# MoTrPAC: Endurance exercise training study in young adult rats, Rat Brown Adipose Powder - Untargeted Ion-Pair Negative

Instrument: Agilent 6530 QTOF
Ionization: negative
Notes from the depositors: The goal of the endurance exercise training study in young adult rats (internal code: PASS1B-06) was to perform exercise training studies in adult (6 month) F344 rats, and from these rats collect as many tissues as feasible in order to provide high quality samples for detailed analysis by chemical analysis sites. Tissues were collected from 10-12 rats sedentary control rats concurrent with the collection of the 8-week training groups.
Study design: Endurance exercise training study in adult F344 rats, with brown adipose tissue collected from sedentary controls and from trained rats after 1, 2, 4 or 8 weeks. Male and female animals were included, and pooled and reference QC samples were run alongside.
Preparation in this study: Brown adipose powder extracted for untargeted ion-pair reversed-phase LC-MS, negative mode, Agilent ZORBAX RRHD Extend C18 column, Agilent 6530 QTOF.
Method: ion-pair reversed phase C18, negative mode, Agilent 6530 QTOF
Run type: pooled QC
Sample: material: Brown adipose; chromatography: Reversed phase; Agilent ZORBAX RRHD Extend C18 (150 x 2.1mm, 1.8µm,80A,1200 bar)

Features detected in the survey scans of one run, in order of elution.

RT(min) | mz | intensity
1.97 | 529.925 | 2.2e3
1.97 | 550.892 | 2.2e3
1.99 | 281.126 | 4.7e3
1.99 | 496.976 | 3.7e3
1.99 | 217.854 | 3.1e3
1.99 | 396.876 | 2.4e3
1.99 | 512.937 | 2.4e3
2.00 | 282.027 | 4.6e3
2.00 | 218.007 | 3.2e3
2.00 | 508.937 | 2.7e3
2.00 | 372.919 | 2.4e3
2.02 | 375.022 | 8.2e3
2.02 | 332.975 | 6.0e3
2.02 | 416.976 | 4.1e3
2.02 | 479.003 | 3.9e3
2.02 | 429.949 | 3.0e3
2.02 | 580.988 | 2.8e3
2.02 | 475.970 | 2.3e3
2.02 | 563.981 | 2.2e3
2.04 | 397.005 | 1.0e4
2.04 | 250.972 | 8.0e3
2.04 | 490.966 | 5.1e3
2.04 | 293.050 | 4.9e3
2.04 | 321.019 | 4.7e3
2.04 | 580.980 | 2.8e3
2.04 | 554.989 | 2.4e3
2.04 | 340.994 | 2.4e3
2.04 | 347.947 | 2.3e3
2.04 | 220.008 | 2.3e3
2.05 | 293.020 | 4.8e3
2.05 | 334.973 | 4.4e3
2.05 | 498.982 | 4.2e3
2.05 | 592.939 | 3.3e3
2.05 | 451.038 | 3.2e3
2.05 | 408.963 | 3.0e3
2.05 | 654.959 | 2.5e3
2.05 | 274.948 | 2.4e3
2.05 | 578.964 | 2.4e3
2.05 | 557.972 | 2.2e3
2.05 | 494.948 | 2.2e3
2.07 | 414.977 | 6.0e3
2.07 | 315.002 | 4.8e3
2.07 | 510.935 | 4.6e3
2.07 | 572.966 | 3.5e3
2.07 | 399.983 | 2.8e3
2.07 | 511.950 | 2.8e3
2.07 | 410.945 | 2.7e3
2.07 | 796.963 | 2.2e3
2.09 | 252.968 | 3.5e3
2.14 | 338.056 | 4.5e3
2.14 | 420.058 | 2.7e3
2.15 | 558.079 | 2.6e3
2.15 | 427.101 | 2.3e3
2.17 | 348.192 | 4.1e3
2.17 | 476.075 | 3.6e3
2.17 | 497.152 | 2.6e3
2.19 | 392.152 | 6.2e3
2.19 | 262.070 | 4.2e3
2.19 | 369.161 | 3.6e3
2.19 | 89.025 | 2.8e3
2.19 | 506.189 | 2.6e3
2.20 | 442.263 | 7.1e3
2.20 | 360.130 | 6.5e3
2.20 | 436.243 | 6.1e3
2.20 | 486.222 | 5.4e3
2.20 | 342.173 | 5.0e3
2.20 | 415.149 | 4.9e3
2.20 | 354.083 | 4.4e3
2.20 | 568.226 | 3.8e3
2.20 | 504.194 | 3.7e3
2.20 | 454.215 | 3.7e3
2.20 | 595.339 | 3.4e3
2.20 | 495.253 | 3.3e3
2.20 | 530.184 | 2.8e3
2.20 | 501.271 | 2.8e3
2.20 | 433.122 | 2.7e3
2.20 | 545.230 | 2.6e3
2.20 | 639.299 | 2.5e3
2.20 | 574.244 | 2.5e3
2.20 | 363.112 | 2.3e3
2.20 | 613.312 | 2.2e3
2.20 | 645.318 | 2.2e3
2.20 | 271.100 | 2.2e3
2.22 | 339.163 | 1.0e4
2.22 | 333.143 | 1.0e4
2.22 | 383.135 | 7.5e3
2.22 | 310.122 | 5.9e3
2.22 | 304.102 | 5.3e3
2.22 | 492.241 | 5.1e3
2.22 | 409.129 | 3.5e3
2.22 | 327.062 | 2.7e3
2.22 | 480.201 | 2.6e3
2.22 | 457.182 | 2.5e3
2.22 | 463.201 | 2.4e3
2.22 | 418.157 | 2.4e3
2.22 | 473.065 | 2.3e3
2.22 | 624.241 | 2.2e3
2.24 | 250.952 | 3.6e3
2.24 | 298.022 | 3.4e3
2.24 | 386.108 | 2.9e3
2.24 | 475.155 | 2.8e3
2.24 | 173.962 | 2.2e3
2.25 | 424.178 | 3.1e3
2.25 | 356.030 | 2.2e3
2.27 | 325.041 | 7.7e3
2.27 | 481.134 | 3.3e3
2.27 | 326.989 | 3.0e3
2.27 | 347.086 | 2.6e3
2.29 | 534.089 | 3.2e3
2.29 | 108.021 | 3.1e3
2.29 | 290.944 | 2.7e3
2.29 | 236.003 | 2.5e3
2.29 | 556.971 | 2.3e3
2.29 | 540.109 | 2.2e3
2.29 | 634.066 | 2.2e3
2.30 | 458.103 | 4.3e3
2.30 | 395.095 | 3.1e3
2.32 | 376.099 | 8.7e3
2.34 | 394.072 | 4.7e3
2.34 | 629.153 | 3.2e3
2.34 | 535.200 | 3.2e3
2.34 | 682.254 | 2.5e3
2.34 | 528.076 | 2.2e3
2.35 | 306.053 | 7.0e3
2.35 | 594.231 | 3.6e3
2.35 | 417.066 | 3.3e3
2.35 | 300.116 | 3.0e3
2.35 | 271.004 | 2.7e3
2.35 | 364.166 | 2.4e3
2.35 | 776.209 | 2.4e3
2.37 | 218.111 | 1.1e4
2.37 | 383.143 | 9.9e3
2.37 | 114.935 | 8.2e3
2.37 | 423.085 | 7.3e3
2.37 | 277.084 | 6.8e3
2.37 | 115.921 | 6.6e3
2.37 | 312.070 | 5.4e3
2.37 | 695.315 | 4.9e3
2.37 | 689.296 | 4.6e3
2.37 | 671.324 | 4.5e3
2.37 | 742.397 | 4.3e3
2.37 | 594.135 | 4.2e3
2.37 | 594.338 | 4.1e3
2.37 | 303.043 | 3.8e3
2.37 | 309.062 | 3.7e3
2.37 | 457.229 | 3.5e3
2.37 | 436.182 | 3.5e3
2.37 | 624.243 | 3.4e3
2.37 | 466.256 | 3.2e3
2.37 | 753.231 | 3.2e3
2.37 | 771.299 | 3.1e3
2.37 | 370.186 | 3.1e3
2.37 | 523.263 | 3.0e3
2.37 | 447.080 | 2.9e3
2.37 | 701.335 | 2.8e3
2.37 | 215.065 | 2.7e3
2.37 | 314.066 | 2.6e3
2.37 | 517.246 | 2.6e3
2.37 | 548.259 | 2.6e3
2.37 | 708.314 | 2.4e3
2.37 | 131.916 | 2.4e3
2.37 | 553.167 | 2.4e3
2.37 | 539.232 | 2.4e3
2.37 | 432.032 | 2.3e3
2.37 | 540.235 | 2.3e3
2.37 | 563.172 | 2.3e3
2.37 | 830.420 | 2.2e3
2.37 | 836.440 | 2.2e3
2.37 | 444.069 | 2.2e3
2.39 | 589.320 | 1.1e4
2.39 | 601.360 | 1.1e4
2.39 | 310.151 | 1.1e4
2.39 | 518.247 | 1.0e4
2.39 | 316.171 | 9.5e3
2.39 | 613.312 | 9.3e3
2.39 | 359.150 | 8.4e3
2.39 | 542.239 | 8.0e3
2.39 | 430.224 | 7.7e3
2.39 | 283.105 | 7.5e3
2.39 | 465.146 | 7.3e3
2.39 | 748.417 | 6.7e3
2.39 | 530.286 | 6.7e3
2.39 | 607.293 | 6.6e3
2.39 | 288.181 | 6.1e3
2.39 | 380.136 | 5.9e3
2.39 | 677.343 | 5.9e3
2.39 | 377.123 | 5.7e3
2.39 | 619.333 | 5.7e3
2.39 | 294.201 | 5.4e3
2.39 | 379.174 | 5.3e3
2.39 | 441.260 | 5.3e3
2.39 | 389.163 | 5.2e3
2.39 | 754.436 | 5.1e3
2.39 | 766.389 | 5.0e3
2.39 | 447.279 | 4.9e3
2.39 | 607.379 | 4.9e3
2.39 | 564.183 | 4.9e3
2.39 | 512.227 | 4.8e3
2.39 | 377.208 | 4.8e3
2.39 | 567.192 | 4.7e3
